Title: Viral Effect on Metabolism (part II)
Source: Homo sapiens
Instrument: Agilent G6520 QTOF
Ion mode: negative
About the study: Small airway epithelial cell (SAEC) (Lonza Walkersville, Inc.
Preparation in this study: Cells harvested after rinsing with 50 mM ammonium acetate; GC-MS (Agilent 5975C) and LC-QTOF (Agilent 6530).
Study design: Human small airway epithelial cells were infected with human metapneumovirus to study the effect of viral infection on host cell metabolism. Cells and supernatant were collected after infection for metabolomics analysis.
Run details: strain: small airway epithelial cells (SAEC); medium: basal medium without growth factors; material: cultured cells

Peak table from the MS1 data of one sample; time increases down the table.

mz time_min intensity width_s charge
490.292 13.32 2.2e3 39 -
429.261 13.32 1.3e3 33 -
545.293 13.32 1.3e3 39 -
307.010 13.32 1.2e3 9 -
462.278 13.33 1.9e3 12 -
241.217 13.33 1.9e3 290 -
538.332 13.33 1.5e3 6 -
500.269 13.33 1.1e3 25 -
287.229 13.35 1.6e3 15 -
210.917 13.35 1.5e3 49 -
756.458 13.37 1.3e3 203 -
289.116 13.37 1.3e3 11 -
593.334 13.37 1.3e3 65 -
211.063 13.38 1.4e3 8 -
474.269 13.40 2.1e3 35 -
404.232 13.40 2.1e3 158 -
415.270 13.40 1.8e3 69 -
431.178 13.40 1.5e3 26 -
271.078 13.43 2.4e3 25 -
365.111 13.43 2.3e3 284 -
375.180 13.43 1.5e3 7 -
306.155 13.43 1.2e3 48 -
626.385 13.43 1.2e3 40 -
501.271 13.45 1.9e3 37 -
531.294 13.45 1.5e3 65 -
663.354 13.47 2.2e3 48 -
383.118 13.47 1.3e3 17 -
297.200 13.47 1.2e3 22 -
518.292 13.47 1.2e3 12 -
419.256 13.48 1.9e3 15 -
156.950 13.48 1.3e3 12 -
211.065 13.50 1.7e3 23 -
464.293 13.50 1.6e3 25 -
334.145 13.52 2.3e3 535 -
516.290 13.52 1.9e3 53 -
492.311 13.52 1.4e3 41 -
590.355 13.52 1.4e3 49 -
273.241 13.53 2.1e3 173 -
423.275 13.53 2.0e3 13 -
543.293 13.53 1.3e3 5 -
462.284 13.55 2.0e3 33 -
502.347 13.55 1.6e3 59 -
436.285 13.55 1.6e3 17 -
369.098 13.55 1.4e3 30 -
533.266 13.55 1.3e3 26 -
485.268 13.55 1.2e3 18 -
542.298 13.55 1.1e3 67 -
471.266 13.57 2.1e3 69 -
619.336 13.57 1.4e3 71 -
377.195 13.57 1.4e3 10 -
511.292 13.58 2.1e3 36 -
431.272 13.58 1.6e3 36 -
530.302 13.58 1.5e3 11 -
574.312 13.58 1.3e3 55 -
462.278 13.60 2.0e3 11 -
230.990 13.62 1.8e3 17 -
556.320 13.62 1.3e3 19 -
665.346 13.62 1.2e3 8 -
132.015 13.62 1.2e3 100 -
373.228 13.62 1.2e3 59 -
474.275 13.63 2.2e3 31 -
423.326 13.63 1.8e3 8 -
327.017 13.63 1.3e3 19 -
366.225 13.63 1.1e3 13 -
603.345 13.65 1.3e3 175 -
383.122 13.67 1.4e3 59 -
431.183 13.67 1.4e3 10 -
464.290 13.67 1.3e3 14 -
499.276 13.68 1.3e3 22 -
271.082 13.70 2.3e3 11 -
180.993 13.70 2.1e3 188 -
621.352 13.70 1.4e3 71 -
624.404 13.72 2.2e3 7 -
592.330 13.72 2.1e3 289 -
504.295 13.72 1.3e3 5 -
397.143 13.73 1.3e3 88 -
485.260 13.73 1.3e3 15 -
617.364 13.73 1.3e3 62 -
289.123 13.73 1.2e3 14 -
505.276 13.75 1.9e3 27 -
420.252 13.75 1.6e3 14 -
409.270 13.77 1.5e3 6 -
495.280 13.77 1.4e3 7 -
533.274 13.77 1.2e3 13 -
545.299 13.77 1.2e3 15 -
516.296 13.78 1.9e3 10 -
221.031 13.78 1.5e3 10 -
688.388 13.78 1.3e3 160 -
458.276 13.78 1.2e3 7 -
404.233 13.80 2.1e3 126 -
263.105 13.80 1.9e3 87 -
699.428 13.80 1.4e3 50 -
519.284 13.80 1.2e3 16 -
381.084 13.80 1.2e3 26 -
217.103 13.82 1.4e3 43 -
532.308 13.82 1.2e3 25 -
294.180 13.83 1.4e3 97 -
359.198 13.83 1.2e3 47 -
311.171 13.83 1.2e3 28 -
366.231 13.83 1.2e3 40 -
277.061 13.85 2.0e3 11 -
436.282 13.85 1.7e3 19 -
566.313 13.85 1.2e3 67 -
444.254 13.87 1.7e3 10 -
369.102 13.87 1.5e3 25 -
377.194 13.87 1.4e3 17 -
317.095 13.87 1.2e3 33 -
490.297 13.88 2.1e3 51 -
530.303 13.88 1.8e3 47 -
255.022 13.88 1.6e3 52 -
259.223 13.88 1.5e3 9 -
610.352 13.88 1.5e3 142 -
235.113 13.88 1.4e3 9 -
263.040 13.90 2.4e3 41 -
557.329 13.90 1.4e3 6 -
556.322 13.90 1.3e3 42 -
419.259 13.92 2.0e3 12 -
267.148 13.92 1.3e3 21 -
451.301 13.92 1.3e3 19 -
495.273 13.92 1.2e3 10 -
497.277 13.93 2.0e3 152 -
289.117 13.93 1.4e3 28 -
501.276 13.93 1.4e3 12 -
457.285 13.93 1.3e3 10 -
617.356 13.93 1.2e3 15 -
248.049 13.93 1.2e3 28 -
347.090 13.93 1.2e3 38 -
446.257 13.95 1.9e3 17 -
280.985 13.95 1.7e3 6 -
636.359 13.95 1.6e3 204 -
662.373 13.97 1.7e3 77 -
436.277 13.97 1.7e3 4 -
540.308 13.97 1.5e3 15 -
464.290 13.97 1.4e3 14 -
492.323 13.97 1.3e3 12 -
478.308 13.97 1.2e3 20 -
529.285 13.98 2.1e3 37 -
516.292 13.98 1.6e3 7 -
663.355 14.00 1.9e3 61 -
501.266 14.00 1.7e3 9 -
544.304 14.00 1.2e3 35 -
601.351 14.02 1.2e3 27 -
518.291 14.03 1.2e3 10 -
563.352 14.05 1.7e3 124 -
556.330 14.05 1.2e3 8 -
477.323 14.07 2.2e3 106 -
474.274 14.07 2.0e3 14 -
557.320 14.07 1.3e3 17 -
537.328 14.10 1.4e3 4 -
423.275 14.12 1.8e3 10 -
297.202 14.12 1.5e3 43 -
565.323 14.15 2.1e3 55 -
529.289 14.15 1.7e3 43 -
485.268 14.15 1.4e3 11 -
462.282 14.17 2.4e3 52 -
307.015 14.17 1.3e3 22 -
361.190 14.18 1.9e3 253 -
375.185 14.18 1.8e3 51 -
446.263 14.20 2.3e3 54 -
540.314 14.20 1.7e3 14 -
584.341 14.20 1.2e3 25 -
309.083 14.22 1.9e3 82 -
321.206 14.22 1.8e3 75 -
502.347 14.22 1.6e3 25 -
501.270 14.22 1.5e3 25 -
445.286 14.23 2.2e3 21 -
423.275 14.25 2.0e3 25 -
235.111 14.27 1.5e3 10 -
590.353 14.27 1.5e3 45 -
451.309 14.27 1.3e3 23 -
485.273 14.27 1.3e3 11 -
367.074 14.27 1.3e3 15 -
516.289 14.28 1.5e3 14 -
457.292 14.28 1.5e3 23 -
504.288 14.28 1.3e3 20 -
211.065 14.28 1.2e3 46 -
493.312 14.28 1.2e3 21 -
474.275 14.30 1.9e3 101 -
221.032 14.30 1.9e3 17 -
605.996 14.30 1.2e3 36 -
494.271 14.30 1.2e3 7 -
491.288 14.32 1.6e3 14 -
369.099 14.32 1.5e3 13 -
533.258 14.32 1.2e3 7 -
301.236 14.32 1.2e3 24 -
306.152 14.32 1.2e3 38 -
263.106 14.33 2.1e3 10 -
600.378 14.33 1.9e3 557 -
415.276 14.33 1.8e3 70 -
431.275 14.33 1.6e3 14 -
405.317 14.33 1.5e3 67 -
593.336 14.33 1.3e3 34 -
511.293 14.35 1.8e3 44 -
464.284 14.35 1.2e3 9 -
210.916 14.35 1.2e3 24 -
255.023 14.37 1.3e3 18 -
287.045 14.37 1.2e3 40 -
263.042 14.40 1.8e3 25 -
423.326 14.40 1.7e3 27 -
530.310 14.40 1.5e3 10 -
217.102 14.40 1.4e3 49 -
537.330 14.40 1.2e3 12 -
472.256 14.42 2.2e3 90 -
503.282 14.43 2.2e3 27 -
540.310 14.43 1.5e3 50 -
574.312 14.43 1.2e3 67 -
499.289 14.45 1.1e3 9 -
277.060 14.47 2.1e3 49 -
593.334 14.47 1.2e3 5 -
565.316 14.48 1.7e3 10 -
409.278 14.50 1.8e3 118 -
321.209 14.50 1.4e3 6 -
492.318 14.50 1.2e3 18 -
297.204 14.52 1.5e3 7 -
225.068 14.52 1.4e3 15 -
451.307 14.52 1.3e3 13 -
471.266 14.53 1.8e3 34 -
502.347 14.53 1.8e3 40 -
309.084 14.53 1.6e3 72 -
636.361 14.53 1.4e3 97 -
548.287 14.53 1.3e3 43 -
287.045 14.53 1.3e3 16 -
445.280 14.55 2.4e3 15 -
263.037 14.55 1.9e3 21 -
531.288 14.55 1.4e3 6 -
415.278 14.60 1.4e3 6 -
503.281 14.62 2.0e3 12 -
327.016 14.62 1.7e3 62 -
502.250 14.62 1.6e3 13 -
497.274 14.62 1.6e3 17 -
369.103 14.62 1.5e3 21 -
491.282 14.62 1.4e3 20 -
516.290 14.63 1.4e3 28 -
195.036 14.65 2.2e3 112 -
565.318 14.65 1.7e3 9 -
501.274 14.65 1.5e3 16 -
297.201 14.65 1.4e3 27 -
545.295 14.65 1.2e3 9 -
394.976 14.65 1.2e3 40 -
446.267 14.67 1.9e3 20 -
530.305 14.67 1.5e3 26 -
556.323 14.67 1.2e3 52 -
478.309 14.67 1.2e3 6 -
490.294 14.68 1.7e3 17 -
637.355 14.68 1.7e3 9 -
221.029 14.68 1.5e3 24 -
492.312 14.68 1.4e3 4 -
307.009 14.68 1.3e3 31 -
258.922 14.70 2.2e3 89 -
291.213 14.72 1.4e3 55 -
499.285 14.73 1.4e3 14 -
431.272 14.73 1.3e3 17 -
406.248 14.75 2.0e3 80 -
637.347 14.75 1.6e3 14 -
235.111 14.75 1.5e3 19 -
444.254 14.75 1.5e3 8 -
263.103 14.77 2.1e3 23 -
462.279 14.77 2.1e3 12 -
369.098 14.77 1.4e3 12 -
464.291 14.77 1.4e3 34 -
621.359 14.77 1.4e3 20 -
130.996 14.78 1.7e3 20 -
505.283 14.78 1.4e3 32 -
289.119 14.78 1.3e3 16 -
330.992 14.80 2.3e3 6 -
419.265 14.80 1.9e3 10 -
263.042 14.80 1.5e3 10 -
375.187 14.80 1.5e3 10 -
529.280 14.80 1.5e3 20 -
377.192 14.80 1.4e3 46 -
566.314 14.80 1.3e3 119 -
287.048 14.80 1.2e3 19 -
436.282 14.82 1.9e3 77 -
287.227 14.82 1.8e3 21 -
650.421 14.82 1.7e3 184 -
409.279 14.83 1.6e3 32 -
430.246 14.83 1.3e3 8 -
255.023 14.85 2.0e3 60 -
485.267 14.85 1.4e3 21 -
235.179 14.85 1.4e3 9 -
341.031 14.85 1.2e3 25 -
301.233 14.85 1.2e3 9 -
430.974 14.87 1.4e3 18 -
235.109 14.87 1.4e3 14 -
537.332 14.88 1.6e3 47 -
538.957 14.88 1.4e3 26 -
392.245 14.88 1.4e3 13 -
318.149 14.90 1.9e3 67 -
312.988 14.90 1.7e3 122 -
619.340 14.90 1.3e3 87 -
294.181 14.92 1.2e3 50 -
529.289 14.93 1.6e3 14 -
502.257 14.93 1.5e3 17 -
501.273 14.95 1.4e3 65 -
267.148 14.95 1.3e3 44 -
699.428 14.95 1.3e3 69 -
325.184 14.95 1.2e3 16 -
271.081 14.97 2.3e3 48 -
380.976 14.97 2.0e3 35 -
263.106 14.97 2.0e3 17 -
565.325 14.97 1.8e3 17 -
488.963 14.98 1.6e3 34 -
637.356 14.98 1.5e3 6 -
307.013 14.98 1.3e3 60 -
503.281 15.00 2.2e3 44 -
258.924 15.00 2.1e3 13 -
225.072 15.00 1.6e3 6 -
431.262 15.00 1.6e3 18 -
289.118 15.00 1.4e3 27 -
531.291 15.00 1.3e3 34 -
621.355 15.00 1.3e3 136 -
210.973 15.00 1.2e3 59 -
491.282 15.02 1.4e3 16 -
377.198 15.02 1.2e3 6 -
584.340 15.02 1.2e3 29 -
504.287 15.02 1.2e3 22 -
593.339 15.02 1.1e3 31 -
419.266 15.03 2.0e3 6 -
230.990 15.03 1.9e3 41 -
490.294 15.03 1.8e3 11 -
278.154 15.03 1.5e3 128 -
429.262 15.03 1.4e3 79 -
286.049 15.05 2.1e3 267 -
490.302 15.05 1.9e3 22 -
511.292 15.05 1.6e3 32 -
529.280 15.05 1.4e3 8 -
661.371 15.05 1.3e3 45 -
773.467 15.05 1.3e3 156 -
178.985 15.07 1.9e3 76 -
446.267 15.07 1.8e3 35 -
502.351 15.07 1.7e3 8 -
497.277 15.07 1.7e3 53 -
516.298 15.07 1.3e3 33 -
495.281 15.07 1.2e3 33 -
415.275 15.08 1.9e3 58 -
430.250 15.08 1.6e3 164 -
230.995 15.08 1.5e3 8 -
457.290 15.08 1.5e3 115 -
491.288 15.08 1.3e3 57 -
517.288 15.10 2.2e3 41 -
530.301 15.10 1.4e3 22 -
485.275 15.10 1.2e3 6 -
330.988 15.12 2.5e3 23 -
445.286 15.12 2.2e3 12 -
392.241 15.12 1.7e3 92 -
321.205 15.12 1.6e3 33 -
327.019 15.12 1.5e3 25 -
538.322 15.12 1.4e3 18 -
502.252 15.13 1.3e3 13 -
499.287 15.13 1.3e3 13 -
617.365 15.15 1.2e3 12 -
211.063 15.15 1.2e3 8 -
462.285 15.17 2.0e3 85 -
502.347 15.17 1.5e3 52 -
438.964 15.18 2.2e3 19 -
375.182 15.18 1.9e3 25 -
210.919 15.18 1.4e3 64 -
338.971 15.18 1.2e3 11 -
477.328 15.20 2.1e3 75 -
529.285 15.20 1.3e3 17 -
516.286 15.20 1.3e3 9 -
369.099 15.22 1.4e3 14 -
234.925 15.22 1.2e3 9 -
171.103 15.23 1.3e3 63 -
419.265 15.25 2.2e3 22 -
517.284 15.25 2.1e3 27 -
263.104 15.25 1.9e3 22 -
375.186 15.25 1.6e3 40 -
217.103 15.27 1.6e3 30 -
663.359 15.27 1.4e3 45 -
502.255 15.28 1.3e3 5 -
280.984 15.30 2.2e3 83 -
565.322 15.30 2.0e3 64 -
312.987 15.30 1.7e3 52 -
637.354 15.30 1.6e3 8 -
380.980 15.30 1.2e3 6 -
351.013 15.32 2.0e3 11 -
338.973 15.32 1.8e3 23 -
359.199 15.32 1.7e3 57 -
164.012 15.32 1.4e3 10 -
366.987 15.32 1.2e3 12 -
436.278 15.33 1.5e3 4 -
423.275 15.35 2.3e3 30 -
383.119 15.35 1.5e3 59 -
286.101 15.37 1.6e3 111 -
663.351 15.37 1.4e3 11 -
464.291 15.37 1.2e3 6 -
420.256 15.38 1.8e3 44 -
471.266 15.38 1.7e3 35 -
325.183 15.38 1.3e3 13 -
230.990 15.40 2.0e3 29 -
195.035 15.40 1.9e3 52 -
186.975 15.40 1.8e3 89 -
537.332 15.40 1.5e3 49 -
497.281 15.40 1.4e3 16 -
336.898 15.40 1.3e3 63 -
502.251 15.40 1.3e3 13 -
486.259 15.40 1.2e3 6 -
445.289 15.42 2.5e3 14 -
344.006 15.42 1.8e3 11 -
